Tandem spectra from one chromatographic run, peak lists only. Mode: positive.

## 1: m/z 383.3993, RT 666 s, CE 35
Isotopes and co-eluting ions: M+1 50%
Product m/z: 69.0795 107.8693 193.1339 214.8315 214.8443 248.9468 266.9576 315.9671 353.0255 366.8846
int: 95 90 197 999 171 100 219 101 161 103

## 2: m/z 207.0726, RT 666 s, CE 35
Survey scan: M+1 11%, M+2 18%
Product m/z: 68.8906 69.9360 100.0247 118.0351 120.0143 143.0302 161.0407 166.0461 170.8412 184.0429
int: 45 46 378 318 79 999 333 268 47 46

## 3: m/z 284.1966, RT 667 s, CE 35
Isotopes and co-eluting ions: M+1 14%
Product m/z: 96.0146 152.0567 208.7681 239.1390 261.0274 263.0545 268.8840 272.9900
int: 325 471 319 999 403 358 385 378

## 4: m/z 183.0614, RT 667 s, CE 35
Product m/z: 130.0350 135.9997 136.9963 154.0102 155.0068 160.0122 160.0454 178.0227 178.0559 183.0612
int: 36 46 808 50 999 370 159 549 37 39

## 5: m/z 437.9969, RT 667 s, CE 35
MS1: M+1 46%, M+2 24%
Product m/z: 60.0024 89.0601 192.9893 239.1487 274.9600 277.9699 289.1741 321.9277
int: 412 532 460 416 999 357 380 401

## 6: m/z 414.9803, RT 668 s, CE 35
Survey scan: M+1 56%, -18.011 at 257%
Product m/z: 65.0751 85.0270 99.0438 119.0859 210.9627 251.9811 290.7698 292.9579 366.2013 391.9526
int: 222 211 240 999 264 375 205 218 233 449

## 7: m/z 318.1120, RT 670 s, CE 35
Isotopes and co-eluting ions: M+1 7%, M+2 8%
Product m/z: 230.0327 248.0437 254.0331 270.0643 272.0435 272.0797 290.0903 295.0958 313.1063 318.1118
int: 178 571 332 251 184 200 850 903 999 293

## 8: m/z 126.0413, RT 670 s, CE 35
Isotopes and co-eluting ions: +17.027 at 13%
Product m/z: 85.0515 101.0255 102.0223 102.9381 103.0258 119.0360 120.0328 121.0155 121.0361 126.0417
int: 168 505 999 140 702 342 704 394 564 128

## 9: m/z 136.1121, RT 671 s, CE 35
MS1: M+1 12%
Product m/z: 121.0888 136.1121
int: 19 999

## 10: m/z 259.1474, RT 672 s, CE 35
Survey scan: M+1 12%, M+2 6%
Product m/z: 71.9054 133.1013 194.9656 212.9762 217.1589 217.9942 219.0229 235.9922 241.0280 254.0031
int: 42 58 82 999 71 63 227 743 42 470

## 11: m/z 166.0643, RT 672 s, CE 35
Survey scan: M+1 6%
Product m/z: 82.0144 84.0120 100.0248 102.0041 102.0224 118.0352 120.0144 120.0327 143.0302 161.0408
int: 239 159 792 110 772 360 312 454 999 288

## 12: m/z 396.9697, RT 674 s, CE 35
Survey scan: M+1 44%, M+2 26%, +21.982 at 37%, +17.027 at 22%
Product m/z: 65.9318 113.9484 128.0934 192.9897 211.0001 215.1428 215.1557 216.0057 234.0158 239.0211
int: 120 116 114 406 250 999 247 328 232 200

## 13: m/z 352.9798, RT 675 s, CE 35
Product m/z: 192.9896 211.0002 216.0056 217.8189 217.8385 217.8560 234.0155 239.0214 296.9414 330.0643
int: 995 759 801 136 999 155 562 457 147 753

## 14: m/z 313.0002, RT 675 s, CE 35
Product m/z: 91.0547 134.9989 149.0235 153.0095 158.0151 176.0253 181.0311 199.0409 219.1882 219.2012
int: 813 523 359 401 633 999 350 422 176 403

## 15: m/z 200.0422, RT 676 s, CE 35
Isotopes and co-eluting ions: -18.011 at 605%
Product m/z: 119.0192 134.9990 135.9998 152.9740 153.0098 154.0103 159.0157 176.0258 177.0263 194.9876
int: 119 145 599 115 105 735 445 134 999 250

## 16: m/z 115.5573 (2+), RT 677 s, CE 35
Product m/z: 55.0550 56.9656 70.0658 72.0815 73.0848 74.9382 92.9486 98.0968 110.9590 133.9744
int: 85 21 52 999 43 47 60 91 27 22

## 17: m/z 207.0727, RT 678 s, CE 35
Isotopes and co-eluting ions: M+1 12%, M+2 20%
Product m/z: 82.0144 100.0247 118.0353 119.0187 120.0146 125.0201 143.0302 161.0409 166.0459 184.0434
int: 65 338 188 47 91 51 999 311 222 46

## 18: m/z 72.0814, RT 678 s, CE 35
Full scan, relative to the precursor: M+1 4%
Product m/z: 55.0550 56.0503 57.0581 72.0815
int: 134 6 46 999

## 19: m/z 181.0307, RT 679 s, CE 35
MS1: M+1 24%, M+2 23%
Product m/z: 98.9784 116.9887 134.9990 140.0047 153.0095 158.0150 176.0255 181.0310
int: 11 80 981 12 999 361 544 39

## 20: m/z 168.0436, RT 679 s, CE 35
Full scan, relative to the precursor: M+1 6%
Product m/z: 84.0120 102.0224 120.0327 122.0120 125.0379 140.0224 143.0487 145.0278 163.0383 168.0437
int: 93 801 651 289 79 141 77 999 370 207

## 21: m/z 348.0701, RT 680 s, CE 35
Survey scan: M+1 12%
Product m/z: 97.0288 136.0618 216.4405 216.4538 348.0701
int: 67 999 19 11 117

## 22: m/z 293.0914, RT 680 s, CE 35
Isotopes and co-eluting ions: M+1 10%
Product m/z: 58.0659 100.0765 185.0229 203.0333 226.0857 247.0328 270.0491 270.0754 288.0860 293.0909
int: 49 44 285 65 104 44 36 624 999 66

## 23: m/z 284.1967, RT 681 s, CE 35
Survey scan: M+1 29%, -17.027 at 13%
Product m/z: 110.9770 130.9992 152.0567 185.0898 193.1333 208.9181 226.9601 239.1391 255.9758
int: 273 253 426 308 329 279 328 999 292

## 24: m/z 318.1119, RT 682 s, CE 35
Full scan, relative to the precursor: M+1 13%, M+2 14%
Product m/z: 248.0436 254.0329 270.0647 272.0437 272.0798 288.0746 290.0903 295.0959 313.1064 318.1117
int: 473 234 188 153 213 191 873 789 999 255

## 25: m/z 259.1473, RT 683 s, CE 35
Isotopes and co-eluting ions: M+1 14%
Product m/z: 60.0816 76.9001 80.1127 156.0227 212.9761 217.1587 217.9813 218.9440 235.9919 254.0032
int: 71 46 51 87 999 105 77 190 863 81

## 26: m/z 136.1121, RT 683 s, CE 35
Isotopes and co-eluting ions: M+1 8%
Product m/z: 121.0887 136.1121
int: 17 999

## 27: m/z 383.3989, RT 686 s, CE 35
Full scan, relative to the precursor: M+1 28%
Product m/z: 52.9183 61.0594 65.9587 97.0289 123.0556 193.1339 226.9645 226.9786 266.9577 267.9578
int: 470 468 567 675 870 930 811 657 999 501

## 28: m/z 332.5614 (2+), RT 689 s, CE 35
Product m/z: 97.0290 123.0555 124.0587 136.0618 214.9512 214.9647 232.0824 244.1331 348.0694 428.0364
int: 122 999 48 770 126 93 49 123 37 167

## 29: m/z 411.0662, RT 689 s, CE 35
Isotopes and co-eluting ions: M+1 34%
Product m/z: 97.0289 136.0619 250.9804 256.0081 273.9965 274.0185 292.0290 370.0400 388.0505 411.0662
int: 37 116 66 235 27 312 38 167 999 185

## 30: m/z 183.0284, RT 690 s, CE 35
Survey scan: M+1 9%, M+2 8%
Product m/z: 118.9861 135.9997 136.9963 153.0093 154.0101 155.0068 160.0122 160.0455 178.0228 183.0283
int: 45 38 825 37 50 999 368 80 550 61

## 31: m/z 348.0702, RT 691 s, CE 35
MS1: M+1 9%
Product m/z: 97.0289 136.0618 348.0703
int: 72 999 116

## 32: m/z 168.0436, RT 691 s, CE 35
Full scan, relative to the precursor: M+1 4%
Product m/z: 84.0119 102.0223 120.0327 122.0120 125.0382 140.0223 143.0484 145.0278 163.0383 168.0437
int: 85 807 601 268 105 148 92 999 317 164

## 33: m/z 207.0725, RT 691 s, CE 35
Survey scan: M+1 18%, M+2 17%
Product m/z: 82.0144 95.0657 95.0688 100.0248 118.0353 120.0146 143.0302 161.0408 166.0464 184.0447
int: 47 43 44 394 158 65 999 306 146 54

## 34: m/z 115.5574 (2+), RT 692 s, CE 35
Product m/z: 55.0551 56.9656 59.0612 70.0658 72.0815 73.0849 74.9383 92.9486 98.0969 110.9592
int: 85 22 20 68 999 56 48 55 81 23

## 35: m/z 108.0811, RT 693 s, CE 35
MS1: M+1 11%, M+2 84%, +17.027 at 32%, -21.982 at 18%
Product m/z: 72.0246 86.9161 90.9476 108.0812
int: 11 12 12 999

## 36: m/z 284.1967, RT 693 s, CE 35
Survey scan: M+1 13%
Product m/z: 57.0840 84.8655 239.1393
int: 333 367 999

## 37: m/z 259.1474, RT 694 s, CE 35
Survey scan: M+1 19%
Product m/z: 108.0761 212.9762 213.1631 217.1588 230.9867 231.1745 235.9921
int: 40 999 57 81 67 82 822

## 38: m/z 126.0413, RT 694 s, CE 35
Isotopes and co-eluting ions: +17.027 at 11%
Product m/z: 68.0499 84.9276 101.0255 102.0224 103.0256 119.0360 120.0327 121.0150 121.0360 126.0413
int: 101 125 509 999 879 378 721 719 659 160

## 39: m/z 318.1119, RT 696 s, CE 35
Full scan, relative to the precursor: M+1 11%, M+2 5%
Product m/z: 248.0435 254.0331 270.0641 272.0434 272.0797 288.0747 290.0903 295.0958 313.1064 318.1119
int: 455 236 188 155 176 169 728 702 999 232

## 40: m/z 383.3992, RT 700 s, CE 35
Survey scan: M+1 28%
Product m/z: 61.0616 74.9227 97.0288 123.0555 136.0618 193.1337 226.9792 263.7372 266.9573 378.9534
int: 356 372 458 999 355 519 364 385 603 358

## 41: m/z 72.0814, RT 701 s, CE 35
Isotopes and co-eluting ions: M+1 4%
Product m/z: 55.0550 56.0502 57.0581 72.0815
int: 138 7 42 999

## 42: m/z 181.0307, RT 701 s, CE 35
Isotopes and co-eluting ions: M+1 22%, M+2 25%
Product m/z: 98.9782 110.0716 116.9886 122.0715 134.9990 153.0095 155.0138 158.0150 176.0255 181.0309
int: 14 18 82 27 986 999 14 367 552 38

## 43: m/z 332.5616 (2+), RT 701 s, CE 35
Product m/z: 97.0288 106.0290 123.0554 124.0588 136.0618 216.1379 232.0827 244.1330 348.0710 428.0358
int: 122 29 999 39 748 32 52 92 31 120

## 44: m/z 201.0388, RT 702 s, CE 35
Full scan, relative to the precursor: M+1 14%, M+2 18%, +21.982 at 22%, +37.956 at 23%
Product m/z: 136.9589 136.9965 154.9693 155.0067 160.0123 172.9965 178.0039 178.0227 184.0902 196.0119
int: 226 524 366 657 624 181 153 999 509 133

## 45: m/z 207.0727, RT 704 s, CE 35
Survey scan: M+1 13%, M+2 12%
Product m/z: 82.0145 100.0247 118.0353 120.0145 143.0302 161.0407 166.0465 178.0295 184.0347 184.0432
int: 63 361 173 136 999 351 242 58 90 63

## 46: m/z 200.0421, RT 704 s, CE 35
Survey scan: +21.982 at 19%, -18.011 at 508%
Product m/z: 134.9989 135.9997 152.9743 154.0102 159.0155 176.0253 177.0262 182.0312 194.9868 200.0422
int: 146 589 173 704 531 157 999 129 395 215

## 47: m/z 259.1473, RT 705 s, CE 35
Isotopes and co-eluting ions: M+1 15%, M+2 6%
Product m/z: 51.9206 92.9900 128.0425 138.8298 194.9652 195.0527 210.9648 212.9761 217.1585 235.9921
int: 50 58 64 52 63 51 59 999 174 786

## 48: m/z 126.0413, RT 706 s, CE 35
Product m/z: 74.1028 84.9277 101.0254 102.0224 103.0257 119.0359 120.0143 120.0326 121.0152 121.0360
int: 101 162 448 999 806 299 127 904 409 465

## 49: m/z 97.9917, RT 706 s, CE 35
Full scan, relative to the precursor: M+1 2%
Product m/z: 56.9656 74.9760
int: 999 15

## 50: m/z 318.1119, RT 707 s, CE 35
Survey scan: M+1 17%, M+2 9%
Product m/z: 248.0438 254.0332 270.0645 272.0438 272.0799 288.0746 290.0905 295.0959 313.1066 318.1122
int: 505 325 207 161 202 197 800 792 999 262

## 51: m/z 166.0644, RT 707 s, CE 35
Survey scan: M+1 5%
Product m/z: 82.0144 84.0119 100.0248 102.0040 102.0223 118.0352 120.0144 120.0327 143.0302 161.0407
int: 264 167 814 111 643 358 289 398 999 236

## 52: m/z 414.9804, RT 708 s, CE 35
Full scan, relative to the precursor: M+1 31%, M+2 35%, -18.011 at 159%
Product m/z: 53.9924 65.0340 65.9836 77.0328 95.0232 119.0857 126.8578 128.9877 251.9811 321.0170
int: 240 291 265 269 337 999 349 300 575 306

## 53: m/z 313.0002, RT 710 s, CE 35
Product m/z: 91.0548 134.9990 149.0235 153.0097 158.0150 176.0256 181.0309 193.1340 199.0417 216.9038
int: 830 385 220 330 750 999 361 182 378 535

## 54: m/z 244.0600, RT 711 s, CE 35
Product m/z: 177.0268 180.0177 196.0122 198.0281 203.0333 215.7525 216.1381 221.0441 226.1793 244.0600
int: 35 189 74 999 238 297 40 423 53 88

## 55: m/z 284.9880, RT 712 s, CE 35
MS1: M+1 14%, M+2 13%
Product m/z: 55.9528 142.0628 150.9766 173.9926 215.1479 232.9673
int: 68 78 128 198 999 91

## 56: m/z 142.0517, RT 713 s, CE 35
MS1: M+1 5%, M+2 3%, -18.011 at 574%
Product m/z: 59.0300 101.0255 104.0804 119.0360 125.0069 136.9965
int: 68 95 77 195 519 999

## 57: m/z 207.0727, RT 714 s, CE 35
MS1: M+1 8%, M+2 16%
Product m/z: 82.0147 100.0247 112.9976 118.0352 120.0143 143.0302 161.0406 166.0332 166.0459 184.0446
int: 58 393 56 299 147 999 275 65 194 78

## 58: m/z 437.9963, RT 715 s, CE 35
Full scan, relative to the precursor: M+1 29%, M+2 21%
Product m/z: 89.0603 133.0858 164.0355 207.2457 220.0957 239.1487 274.9597
int: 422 260 264 207 228 324 999

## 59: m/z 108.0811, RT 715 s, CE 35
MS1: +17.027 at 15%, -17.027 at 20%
Product m/z: 81.0452 108.0812
int: 15 999

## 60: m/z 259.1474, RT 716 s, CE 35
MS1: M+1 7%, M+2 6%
Product m/z: 74.0701 74.0960 171.1168 189.1639 212.9762 217.1585 218.8075 218.8198 230.9866 235.9920
int: 63 53 61 50 999 140 134 89 67 925

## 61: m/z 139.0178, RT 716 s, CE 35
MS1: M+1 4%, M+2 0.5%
Product m/z: 56.9656 88.8653 97.9919 116.0020 127.9445 134.0121
int: 999 49 120 65 44 52

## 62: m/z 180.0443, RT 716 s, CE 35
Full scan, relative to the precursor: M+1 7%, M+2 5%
Product m/z: 98.9781 116.9886 134.9989 153.0095 158.0149 176.0255
int: 15 81 999 994 370 585

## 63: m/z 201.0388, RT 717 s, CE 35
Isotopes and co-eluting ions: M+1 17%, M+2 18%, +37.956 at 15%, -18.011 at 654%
Product m/z: 136.9590 136.9965 154.9693 155.0067 158.0151 160.0123 172.9960 178.0228 196.0125 201.0392
int: 275 650 484 813 116 604 146 999 221 195

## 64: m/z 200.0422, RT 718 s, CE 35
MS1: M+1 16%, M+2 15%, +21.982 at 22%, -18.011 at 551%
Product m/z: 134.9988 135.9997 152.9739 153.0092 154.0101 159.0156 177.0263 182.0316 194.9874 200.0418
int: 113 518 92 146 524 499 999 118 269 113

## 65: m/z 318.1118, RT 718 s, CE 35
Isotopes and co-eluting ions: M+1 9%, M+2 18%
Product m/z: 248.0438 254.0331 270.0643 272.0435 272.0799 288.0750 290.0906 295.0959 313.1066 318.1120
int: 545 276 227 186 221 192 765 814 999 279

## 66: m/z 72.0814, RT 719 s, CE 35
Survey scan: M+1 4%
Product m/z: 55.0550 57.0581 72.0815
int: 137 45 999

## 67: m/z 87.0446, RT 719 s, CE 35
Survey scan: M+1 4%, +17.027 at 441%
Product m/z: 53.0394 58.0659 69.0342 70.0375 70.0658 87.0446
int: 14 17 6 40 551 999

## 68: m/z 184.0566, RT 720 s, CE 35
Product m/z: 117.0511 118.0352 135.0615 136.9963 137.9974 155.0069 156.0078 161.0134 161.0408 179.0238
int: 219 166 187 309 912 490 999 366 376 570

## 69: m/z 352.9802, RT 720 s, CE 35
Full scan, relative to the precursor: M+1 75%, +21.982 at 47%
Product m/z: 84.0120 87.1080 155.9963 192.9896 211.0000 216.0051 226.9519 234.0157 239.0209 326.8862
int: 127 135 133 999 831 810 176 503 263 128

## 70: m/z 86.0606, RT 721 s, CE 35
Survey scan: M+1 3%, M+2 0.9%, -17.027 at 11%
Product m/z: 58.0659 68.0502 69.0342 69.0580 86.0606
int: 19 47 999 13 513

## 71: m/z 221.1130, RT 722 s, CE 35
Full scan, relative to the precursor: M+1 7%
Product m/z: 156.9807 162.0995 174.9916 192.9897 194.9400 197.9585 197.9746 198.0077 211.0000 212.9506
int: 642 339 999 348 408 190 221 249 251 154

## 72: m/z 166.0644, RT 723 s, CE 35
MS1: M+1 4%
Product m/z: 82.0144 84.0119 100.0247 102.0040 102.0223 118.0351 120.0144 120.0327 143.0302 161.0407
int: 256 150 849 104 716 360 273 435 999 258

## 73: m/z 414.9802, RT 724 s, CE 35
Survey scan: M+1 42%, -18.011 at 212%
Product m/z: 119.0857 226.9763 251.9802 292.8548 346.9980 362.0692 377.6733
int: 999 310 673 294 265 253 244

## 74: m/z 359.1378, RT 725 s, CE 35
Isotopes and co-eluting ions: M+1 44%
Product m/z: 248.0437 254.0333 270.0640 288.0750 290.0909 295.0960 306.9021 313.1065 318.1113 353.9895
int: 272 170 188 160 453 574 140 999 194 172

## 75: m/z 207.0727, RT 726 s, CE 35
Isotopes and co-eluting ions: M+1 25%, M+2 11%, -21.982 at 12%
Product m/z: 97.0730 100.0248 118.0352 120.0144 134.0945 143.0301 161.0407 166.0461 180.9606 183.0907
int: 64 346 201 119 71 999 282 225 63 67

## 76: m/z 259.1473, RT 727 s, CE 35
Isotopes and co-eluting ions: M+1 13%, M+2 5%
Product m/z: 94.0356 212.9762 214.0050 215.1425 217.1587 230.9876 235.9922
int: 44 999 48 544 122 61 880

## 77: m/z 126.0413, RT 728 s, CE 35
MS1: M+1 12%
Product m/z: 84.0116 85.0152 101.0254 102.0223 103.0192 103.0256 119.0357 120.0328 121.0150 121.0360
int: 94 126 780 999 120 914 450 840 464 588

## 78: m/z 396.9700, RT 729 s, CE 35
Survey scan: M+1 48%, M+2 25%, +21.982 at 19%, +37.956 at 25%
Product m/z: 125.9063 192.9895 210.9997 215.8275 216.0052 234.0160 239.0213 329.9070 372.9835 382.0536
int: 120 455 242 999 261 281 169 116 122 133

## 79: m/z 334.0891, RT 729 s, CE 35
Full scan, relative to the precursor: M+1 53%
Product m/z: 216.9839 270.0476 286.0421 288.0576 304.0533 306.0682 311.0748 312.2175
int: 60 89 112 999 67 718 242 49

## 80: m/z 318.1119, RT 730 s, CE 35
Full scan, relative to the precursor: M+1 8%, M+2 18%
Product m/z: 230.0331 248.0437 254.0331 270.0645 272.0799 288.0747 290.0905 295.0959 313.1065 318.1121
int: 169 421 243 196 156 152 688 780 999 228

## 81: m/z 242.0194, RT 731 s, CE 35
Product m/z: 180.1746 194.9871 195.9877 212.9973 213.9980 218.9660 219.0038 226.1799 237.0143 242.0197
int: 161 137 999 188 871 318 472 172 511 129

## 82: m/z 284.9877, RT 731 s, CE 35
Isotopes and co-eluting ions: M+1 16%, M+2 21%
Product m/z: 71.0559 72.9444 132.9660 150.9765 172.1985 173.9928 240.1427 261.9904 262.0294 280.0405
int: 569 486 614 999 522 623 506 506 742 541

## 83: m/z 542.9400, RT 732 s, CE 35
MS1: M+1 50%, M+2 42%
Product m/z: 66.0354 136.0619 137.0655 226.9867 250.9796 291.9621 395.7596 428.1085 429.0410 476.7004
int: 266 999 433 297 285 389 248 251 294 305

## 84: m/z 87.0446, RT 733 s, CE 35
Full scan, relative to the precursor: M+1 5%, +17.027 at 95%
Product m/z: 53.0394 58.0659 70.0376 70.0658 87.0446
int: 11 8 5 367 999

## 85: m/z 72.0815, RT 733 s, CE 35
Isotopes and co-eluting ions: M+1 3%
Product m/z: 55.0550 57.0581 72.0814
int: 141 46 999

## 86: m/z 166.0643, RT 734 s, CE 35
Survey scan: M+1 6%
Product m/z: 82.0144 84.0119 100.0248 102.0040 102.0223 118.0352 120.0144 120.0327 143.0302 161.0408
int: 256 160 791 114 673 353 295 478 999 218

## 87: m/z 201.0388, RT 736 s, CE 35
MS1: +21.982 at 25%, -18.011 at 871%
Product m/z: 136.9589 136.9963 154.9693 155.0068 160.0123 172.9803 172.9965 178.0228 196.0120 201.0390
int: 229 639 524 681 654 149 126 999 180 156

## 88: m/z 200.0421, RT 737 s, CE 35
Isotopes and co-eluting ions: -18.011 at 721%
Product m/z: 134.9989 135.9997 150.9765 152.9741 153.0093 154.0102 159.0158 177.0264 194.9874 200.0423
int: 180 915 134 206 150 746 643 999 353 152

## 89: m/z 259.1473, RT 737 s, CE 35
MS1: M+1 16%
Product m/z: 77.9441 127.9424 173.1328 175.1117 199.1477 212.9761 217.1587 231.1738 231.2522 235.9921
int: 50 61 80 58 58 999 72 64 52 801

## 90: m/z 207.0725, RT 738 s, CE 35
Product m/z: 100.0248 117.0221 118.0351 120.0147 139.0245 143.0302 161.0295 161.0407 166.0462 198.9704
int: 433 65 209 86 75 999 68 374 126 84

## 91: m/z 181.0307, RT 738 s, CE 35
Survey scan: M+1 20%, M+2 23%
Product m/z: 98.9782 116.9886 134.9990 140.0045 153.0095 158.0150 176.0255 181.0309
int: 16 96 999 13 891 338 506 22

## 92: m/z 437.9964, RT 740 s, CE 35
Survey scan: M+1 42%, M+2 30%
Product m/z: 61.0253 68.8950 78.1117 131.1201 215.0954 251.9811 274.3211 274.9594 302.0012 307.2362
int: 76 85 72 85 999 128 80 379 146 92

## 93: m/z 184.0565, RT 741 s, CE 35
Product m/z: 117.0511 118.0351 135.0616 136.9963 137.9974 155.0069 156.0078 161.0132 161.0408 179.0238
int: 235 160 157 273 897 397 999 320 331 508

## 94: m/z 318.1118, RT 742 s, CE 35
Product m/z: 248.0438 254.0331 270.0645 272.0438 272.0801 288.0746 290.0905 295.0959 313.1065 318.1121
int: 521 252 237 167 186 182 808 814 999 249

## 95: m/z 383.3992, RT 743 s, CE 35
Product m/z: 71.1045 101.0821 193.1337 248.9469 266.9579 267.9581 289.9261 290.9388 308.9348 313.1771
int: 245 228 465 604 999 396 248 362 487 234

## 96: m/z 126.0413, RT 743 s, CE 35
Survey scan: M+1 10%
Product m/z: 101.0222 101.0253 102.0223 103.0194 103.0257 119.0360 120.0327 121.0152 121.0360 126.0414
int: 87 355 999 198 667 320 694 503 654 95

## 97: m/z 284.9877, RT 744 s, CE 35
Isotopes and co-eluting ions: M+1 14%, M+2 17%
Product m/z: 87.0142 115.1218 132.9661 150.9764 173.9921 226.9751
int: 398 394 562 754 999 603

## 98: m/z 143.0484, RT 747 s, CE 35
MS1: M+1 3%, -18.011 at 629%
Product m/z: 50.0489 60.9584 95.0496 97.0764 100.1126 102.0227 112.1053 118.0350 120.0329 137.9979
int: 285 631 351 999 766 282 321 469 876 903

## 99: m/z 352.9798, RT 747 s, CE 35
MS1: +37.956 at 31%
Product m/z: 68.0655 119.8772 192.9897 210.9999 216.0054 220.2348 234.0157 235.8307 239.0212 246.7992
int: 131 119 999 782 785 563 569 119 349 130

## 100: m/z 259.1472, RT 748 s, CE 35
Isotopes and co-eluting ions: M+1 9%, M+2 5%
Product m/z: 109.8536 194.9656 208.0666 209.9683 212.9617 212.9762 213.1648 217.1593 231.1739 235.9922
int: 56 67 56 59 160 999 68 61 93 949

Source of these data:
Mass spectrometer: Q Exactive
Study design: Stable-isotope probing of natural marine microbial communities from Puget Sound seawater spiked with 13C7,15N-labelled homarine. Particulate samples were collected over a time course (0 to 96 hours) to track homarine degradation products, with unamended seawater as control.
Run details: material: standard mix of compounds in water; run type: standard; method: HILIC positive mode DDA; sample source: Standards; chromatography: HILIC; SeQuant ZIC- pHILIC (150 x 2.1mm,5um)
Data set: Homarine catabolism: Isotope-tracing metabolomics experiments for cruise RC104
